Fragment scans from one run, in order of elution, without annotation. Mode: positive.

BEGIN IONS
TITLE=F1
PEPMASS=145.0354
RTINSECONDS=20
60.9868 60
78.9972 95
80.9929 34
97.0078 107
99.0034 50
100.1123 161
104.0088 50
122.0195 999
END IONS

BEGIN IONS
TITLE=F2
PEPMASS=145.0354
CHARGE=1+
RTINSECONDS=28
60.9868 32
78.9972 70
97.0078 143
99.0034 51
100.1123 154
104.0086 43
122.0194 999
END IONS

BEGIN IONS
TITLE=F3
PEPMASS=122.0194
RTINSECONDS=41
60.9869 40
78.9973 91
80.9928 36
97.0079 279
99.0035 128
104.0087 43
122.0195 999
END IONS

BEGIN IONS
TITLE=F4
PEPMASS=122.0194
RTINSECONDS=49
60.9869 37
78.9973 87
80.9927 32
97.0079 292
99.0035 128
104.0087 40
122.0195 999
END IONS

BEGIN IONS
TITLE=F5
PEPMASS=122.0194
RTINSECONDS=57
60.9869 36
78.9972 79
80.9928 34
97.0079 270
99.0035 115
104.0089 36
120.0242 8
122.0195 999
END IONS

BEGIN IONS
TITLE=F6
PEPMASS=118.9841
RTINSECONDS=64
68.9524 999
101.0254 54
END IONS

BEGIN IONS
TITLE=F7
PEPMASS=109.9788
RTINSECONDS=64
50.0736 43
68.9524 999
68.9824 295
77.9987 106
78.9267 56
82.0141 86
86.9929 672
87.0042 649
96.0094 55
100.0246 367
105.0035 599
END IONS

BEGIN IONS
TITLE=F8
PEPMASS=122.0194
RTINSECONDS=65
60.9869 66
62.9827 7
78.9973 134
80.9927 52
97.0079 206
99.0035 97
104.0087 51
122.0195 999
END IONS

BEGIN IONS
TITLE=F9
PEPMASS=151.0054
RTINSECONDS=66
61.8939 35
68.9524 67
68.9825 372
82.0139 363
86.9929 435
90.8967 32
100.0245 595
105.0036 273
110.0089 166
118.0351 176
123.0139 58
128.0195 999
146.0299 215
END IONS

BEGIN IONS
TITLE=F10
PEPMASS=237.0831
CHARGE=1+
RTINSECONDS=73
51.9155 29
69.0517 31
80.8921 34
149.0115 267
150.0146 300
237.0832 999
END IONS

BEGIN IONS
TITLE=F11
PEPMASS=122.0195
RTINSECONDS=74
60.9869 31
78.9972 78
80.9928 28
97.0079 318
99.0035 121
104.0087 44
122.0195 999
END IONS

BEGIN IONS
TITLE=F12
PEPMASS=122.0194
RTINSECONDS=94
60.9869 120
78.9971 126
80.9929 39
97.0080 182
99.0035 95
104.0087 28
122.0195 999
END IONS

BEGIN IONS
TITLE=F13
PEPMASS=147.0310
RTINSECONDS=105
55.9348 62
78.9972 37
97.0079 68
99.0034 46
124.0152 999
128.9509 112
142.0257 137
END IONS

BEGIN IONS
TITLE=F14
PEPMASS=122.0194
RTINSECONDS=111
60.9869 47
78.9972 93
80.9927 35
97.0078 278
99.0034 124
104.0084 34
122.0195 999
END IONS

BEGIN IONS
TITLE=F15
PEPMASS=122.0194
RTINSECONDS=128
60.9869 35
78.9972 87
80.9928 35
97.0079 264
99.0035 116
104.0088 34
120.0238 9
122.0195 999
END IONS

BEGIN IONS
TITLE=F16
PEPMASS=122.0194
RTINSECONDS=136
60.9868 36
78.9972 85
80.9928 32
97.0078 264
99.0034 115
104.0085 42
122.0195 999
END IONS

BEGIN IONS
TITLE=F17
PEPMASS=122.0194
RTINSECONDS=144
60.9868 36
62.9826 11
78.9972 78
80.9928 37
97.0078 287
99.0035 125
104.0086 44
122.0194 999
END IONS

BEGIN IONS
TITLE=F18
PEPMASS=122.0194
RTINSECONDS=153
60.9868 40
78.9972 96
80.9927 37
97.0079 273
99.0035 131
104.0087 43
120.0241 9
122.0195 999
END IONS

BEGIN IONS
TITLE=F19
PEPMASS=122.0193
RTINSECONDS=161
60.9868 43
78.9972 87
80.9929 29
97.0078 279
99.0034 115
104.0086 40
122.0194 999
END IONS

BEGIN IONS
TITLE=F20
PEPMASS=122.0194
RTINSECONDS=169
60.9868 28
78.9972 85
80.9927 31
97.0079 293
99.0034 129
104.0086 38
122.0195 999
END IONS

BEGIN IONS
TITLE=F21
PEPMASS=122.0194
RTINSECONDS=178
60.9868 39
78.9972 96
80.9927 31
97.0078 284
99.0035 121
104.0086 43
122.0195 999
END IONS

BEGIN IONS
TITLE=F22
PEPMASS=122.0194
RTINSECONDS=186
60.9868 33
78.9972 97
80.9929 34
97.0079 271
99.0035 104
104.0086 41
122.0195 999
END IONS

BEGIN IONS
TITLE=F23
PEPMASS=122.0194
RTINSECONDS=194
60.9867 43
78.9972 90
80.9926 26
97.0078 278
99.0034 118
104.0085 36
122.0195 999
END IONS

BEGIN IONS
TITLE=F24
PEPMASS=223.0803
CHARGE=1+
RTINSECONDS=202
154.9972 45
158.9708 57
176.9810 637
180.8732 47
194.9912 88
199.9966 651
204.9576 45
223.0804 999
END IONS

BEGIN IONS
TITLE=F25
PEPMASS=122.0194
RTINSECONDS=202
60.9868 40
78.9972 89
80.9928 26
97.0078 278
99.0035 118
104.0086 43
120.0237 10
122.0195 999
END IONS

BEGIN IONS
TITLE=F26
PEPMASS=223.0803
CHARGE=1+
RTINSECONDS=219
52.0412 35
87.1024 37
109.9896 42
176.9809 255
194.9916 64
199.9969 363
223.0805 999
END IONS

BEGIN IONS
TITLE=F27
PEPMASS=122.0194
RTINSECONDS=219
60.9868 31
78.9972 93
80.9926 40
97.0078 285
99.0035 134
104.0086 39
122.0195 999
END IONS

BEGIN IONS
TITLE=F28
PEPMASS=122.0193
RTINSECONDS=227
60.9868 31
78.9971 82
80.9926 28
97.0078 294
99.0035 124
104.0086 39
122.0194 999
END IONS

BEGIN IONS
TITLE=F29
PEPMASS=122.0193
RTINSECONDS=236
60.9869 33
78.9972 90
80.9926 31
97.0078 264
99.0034 112
104.0087 41
122.0194 999
END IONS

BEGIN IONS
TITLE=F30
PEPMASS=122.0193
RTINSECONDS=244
60.9868 36
78.9972 92
80.9927 32
97.0078 318
99.0034 129
104.0086 44
122.0195 999
END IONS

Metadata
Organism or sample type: Camellia sinensis
Acquired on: Thermo Q-Exactive Focus
Study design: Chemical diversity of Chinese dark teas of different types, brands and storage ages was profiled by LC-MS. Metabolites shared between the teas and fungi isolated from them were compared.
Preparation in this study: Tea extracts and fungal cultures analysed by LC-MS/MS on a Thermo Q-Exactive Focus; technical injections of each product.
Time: 4 years storage
Treatment: Liubao tea
Material: dark tea leaves
Factory: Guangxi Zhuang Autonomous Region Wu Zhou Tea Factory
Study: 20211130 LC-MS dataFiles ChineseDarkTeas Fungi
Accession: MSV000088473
